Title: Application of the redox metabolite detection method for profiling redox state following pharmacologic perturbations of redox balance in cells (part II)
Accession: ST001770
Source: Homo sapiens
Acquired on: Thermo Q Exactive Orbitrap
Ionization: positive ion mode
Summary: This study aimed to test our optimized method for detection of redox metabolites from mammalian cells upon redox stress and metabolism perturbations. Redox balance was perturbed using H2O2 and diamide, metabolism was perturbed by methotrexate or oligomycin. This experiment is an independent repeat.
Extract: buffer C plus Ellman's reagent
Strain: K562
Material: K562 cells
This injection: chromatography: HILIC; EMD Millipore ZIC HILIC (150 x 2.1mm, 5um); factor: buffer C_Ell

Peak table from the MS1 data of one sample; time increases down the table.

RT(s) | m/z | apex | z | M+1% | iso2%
579 | 184.126 | 5.8e5 | - | - | -
579 | 222.029 | 3.9e5 | - | - | -
581 | 572.185 | 8.0e5 | - | - | -
581 | 184.415 | 6.9e5 | - | - | -
581 | 80.973 | 5.3e5 | - | - | -
581 | 652.727 | 5.2e5 | - | - | -
581 | 91.784 | 5.0e5 | - | - | -
581 | 71.073 | 4.2e5 | - | - | -
581 | 112.112 | 4.1e5 | - | - | -
583 | 733.268 | 1.1e6 | - | - | -
583 | 154.074 | 5.2e5 | - | - | -
588 | 381.102 | 5.7e5 | - | - | -
592 | 335.081 | 6.3e5 | - | - | -
594 | 116.034 | 8.6e5 | - | - | -
594 | 376.026 | 4.8e5 | - | - | -
594 | 76.459 | 3.5e5 | - | - | -
594 | 141.018 | 3.1e5 | - | - | -
594 | 355.068 | 2.9e5 | - | - | -
594 | 264.047 | 2.1e5 | - | - | -
594 | 76.457 | 2.0e5 | - | - | -
594 | 126.266 | 1.9e5 | - | - | -
594 | 123.040 | 1.7e5 | - | - | -
596 | 505.107 | 7.5e5 | - | - | -
596 | 157.080 | 5.8e5 | - | - | -
596 | 274.068 | 5.5e5 | - | - | -
596 | 184.055 | 4.6e5 | - | - | -
596 | 505.118 | 3.7e5 | - | - | -
596 | 195.003 | 2.9e5 | - | - | -
596 | 195.123 | 2.5e5 | - | - | -
596 | 272.999 | 2.4e5 | - | - | -
596 | 716.154 | 2.3e5 | - | - | -
596 | 475.094 | 1.5e5 | - | - | -
598 | 84.044 | 6.5e5 | - | - | -
598 | 110.071 | 5.4e5 | - | - | -
598 | 378.069 | 3.1e5 | - | - | -
598 | 611.100 | 2.9e5 | - | - | -
598 | 146.980 | 1.1e5 | - | - | -
600 | 401.139 | 2.9e5 | - | - | -
603 | 448.047 | 9.1e5 | - | - | -
603 | 310.112 | 5.1e5 | - | - | -
603 | 927.140 | 3.6e5 | - | - | -
603 | 184.101 | 3.2e5 | - | - | -
603 | 184.047 | 2.7e5 | - | - | -
603 | 279.101 | 2.0e5 | - | - | -
603 | 339.069 | 1.9e5 | - | - | -
603 | 321.053 | 1.5e5 | - | - | -
603 | 172.071 | 1.2e5 | - | - | -
603 | 194.117 | 1.2e5 | - | - | -
605 | 234.024 | 8.4e5 | - | - | -
605 | 639.071 | 5.9e5 | - | - | -
605 | 606.144 | 5.8e5 | - | - | -
605 | 90.055 | 3.9e5 | - | - | -
605 | 112.050 | 3.2e5 | - | - | -
605 | 377.098 | 2.8e5 | - | - | -
605 | 122.995 | 2.2e5 | - | - | -
605 | 850.106 | 2.2e5 | - | - | -
605 | 245.060 | 2.1e5 | - | - | -
605 | 544.121 | 2.0e5 | - | - | -
605 | 275.052 | 1.9e5 | - | - | -
605 | 431.072 | 1.8e5 | - | - | -
605 | 315.058 | 1.7e5 | - | - | -
605 | 119.085 | 1.7e5 | - | - | -
605 | 455.075 | 1.6e5 | - | - | -
605 | 132.102 | 1.4e5 | - | - | -
605 | 424.133 | 1.1e5 | - | - | -
607 | 216.014 | 1.1e6 | - | - | -
607 | 213.040 | 9.5e5 | - | - | -
607 | 445.060 | 9.4e5 | - | - | -
607 | 123.055 | 4.9e5 | - | - | -
607 | 656.096 | 4.9e5 | - | - | -
607 | 195.016 | 4.7e5 | - | - | -
607 | 343.112 | 4.5e5 | - | - | -
607 | 325.101 | 3.7e5 | - | - | -
607 | 290.020 | 3.6e5 | - | - | -
607 | 405.068 | 2.8e5 | - | - | -
607 | 367.077 | 2.3e5 | - | - | -
607 | 75.100 | 1.8e5 | - | - | -
607 | 122.096 | 1.3e5 | - | - | -
607 | 184.346 | 1.3e5 | - | - | -
607 | 391.283 | 1.2e5 | - | - | -
607 | 100.112 | 1.0e5 | - | - | -
607 | 308.064 | 6.4e4 | - | - | -
609 | 405.008 | 1.0e6 | 1 | 12 | -
609 | 423.130 | 7.6e5 | - | - | -
609 | 194.032 | 5.3e5 | - | - | -
609 | 257.041 | 3.0e5 | - | - | -
609 | 300.083 | 2.8e5 | - | - | -
609 | 325.042 | 2.4e5 | - | - | -
609 | 757.087 | 2.3e5 | - | - | -
609 | 187.126 | 2.1e5 | - | - | -
609 | 572.067 | 1.7e5 | - | - | -
609 | 826.188 | 1.3e5 | - | - | -
609 | 184.116 | 8.3e4 | - | - | -
611 | 324.058 | 1.1e6 | - | - | -
611 | 615.153 | 1.0e6 | 1 | 30 | -
611 | 144.065 | 7.4e5 | - | - | -
611 | 616.044 | 6.3e5 | 1 | 23 | -
611 | 205.082 | 6.3e5 | - | - | -
611 | 422.035 | 6.2e5 | - | - | -
611 | 166.071 | 5.9e5 | - | - | -
611 | 168.065 | 5.2e5 | - | - | -
611 | 415.121 | 4.5e5 | - | - | -
611 | 104.109 | 3.7e5 | - | - | -
611 | 104.110 | 3.6e5 | - | - | -
611 | 274.091 | 3.1e5 | - | - | -
611 | 420.318 | 1.8e5 | - | - | -
611 | 760.582 | 1.7e5 | - | - | -
611 | 468.077 | 1.6e5 | - | - | -
611 | 219.174 | 1.5e5 | - | - | -
611 | 417.090 | 1.3e5 | - | - | -
611 | 104.135 | 1.1e5 | - | - | -
611 | 576.409 | 1.0e5 | - | - | -
611 | 610.183 | 9.8e4 | - | - | -
611 | 256.094 | 9.6e4 | - | - | -
611 | 184.031 | 8.3e4 | - | - | -
611 | 91.013 | 7.5e4 | - | - | -
613 | 239.031 | 4.8e5 | - | - | -
613 | 841.104 | 4.8e5 | - | - | -
613 | 625.113 | 3.0e5 | - | - | -
613 | 126.055 | 2.9e5 | - | - | -
613 | 292.102 | 2.3e5 | - | - | -
613 | 105.104 | 2.2e5 | - | - | -
613 | 175.082 | 1.8e5 | - | - | -
613 | 132.121 | 1.3e5 | - | - | -
613 | 151.096 | 1.1e5 | - | - | -
613 | 264.054 | 9.4e4 | - | - | -
616 | 360.149 | 4.3e5 | - | - | -
616 | 260.052 | 4.0e5 | - | - | -
616 | 420.331 | 3.8e5 | - | - | -
616 | 171.005 | 3.1e5 | - | - | -
616 | 104.111 | 2.9e5 | - | - | -
616 | 104.110 | 2.8e5 | - | - | -
616 | 791.152 | 1.8e5 | - | - | -
616 | 863.084 | 1.8e5 | - | - | -
616 | 90.091 | 1.2e5 | - | - | -
616 | 176.066 | 1.2e5 | - | - | -
616 | 263.049 | 1.2e5 | - | - | -
616 | 462.146 | 1.1e5 | - | - | -
616 | 192.987 | 1.1e5 | - | - | -
616 | 123.044 | 1.1e5 | - | - | -
616 | 637.135 | 1.1e5 | - | - | -
616 | 125.090 | 1.1e5 | - | - | -
616 | 212.084 | 9.4e4 | - | - | -
616 | 138.102 | 9.2e4 | - | - | -
616 | 426.991 | 7.6e4 | - | - | -
616 | 400.243 | 5.7e4 | - | - | -
616 | 174.128 | 5.6e4 | - | - | -
618 | 652.051 | 3.5e5 | - | - | -
618 | 191.066 | 2.7e5 | - | - | -
618 | 262.038 | 2.1e5 | - | - | -
618 | 813.135 | 1.3e5 | - | - | -
618 | 105.113 | 1.0e5 | - | - | -
618 | 340.027 | 1.0e5 | - | - | -
618 | 214.969 | 9.9e4 | - | - | -
618 | 115.095 | 9.0e4 | - | - | -
618 | 282.034 | 8.7e4 | - | - | -
618 | 104.079 | 8.6e4 | - | - | -
618 | 414.005 | 7.8e4 | - | - | -
618 | 251.185 | 7.7e4 | - | - | -
618 | 82.014 | 6.9e4 | - | - | -
618 | 220.133 | 6.6e4 | - | - | -
618 | 388.180 | 5.5e4 | - | - | -
618 | 447.346 | 5.0e4 | - | - | -
620 | 255.064 | 6.4e5 | - | - | -
620 | 144.982 | 3.5e5 | - | - | -
620 | 868.136 | 2.6e5 | 1 | 32 | -
620 | 450.018 | 1.6e5 | - | - | -
620 | 401.139 | 1.3e5 | - | - | -
620 | 421.334 | 9.8e4 | - | - | -
620 | 318.129 | 9.4e4 | - | - | -
620 | 125.036 | 8.7e4 | - | - | -
620 | 268.110 | 8.2e4 | - | - | -
620 | 282.221 | 7.2e4 | - | - | -
620 | 532.187 | 4.9e4 | - | - | -
622 | 365.105 | 3.1e5 | - | - | -
622 | 72.081 | 1.2e5 | - | - | -
622 | 157.074 | 1.1e5 | - | - | -
622 | 277.046 | 1.1e5 | - | - | -
622 | 277.150 | 9.8e4 | - | - | -
622 | 228.037 | 8.2e4 | - | - | -
622 | 158.081 | 8.1e4 | - | - | -
622 | 303.177 | 7.3e4 | - | - | -
622 | 355.068 | 6.5e4 | - | - | -
622 | 219.195 | 6.2e4 | - | - | -
622 | 207.059 | 5.2e4 | - | - | -
622 | 278.202 | 5.2e4 | - | - | -
624 | 349.135 | 1.3e5 | - | - | -
624 | 174.998 | 1.0e5 | - | - | -
624 | 156.987 | 8.7e4 | - | - | -
624 | 297.084 | 7.5e4 | - | - | -
624 | 232.042 | 7.2e4 | - | - | -
624 | 222.029 | 6.0e4 | - | - | -
624 | 204.134 | 6.0e4 | - | - | -
624 | 89.107 | 5.5e4 | - | - | -
626 | 129.138 | 9.8e5 | - | - | -
626 | 144.048 | 9.3e5 | - | - | -
626 | 157.080 | 5.2e5 | - | - | -
626 | 232.140 | 4.6e5 | - | - | -
626 | 253.008 | 4.3e5 | - | - | -
626 | 158.165 | 4.0e5 | - | - | -
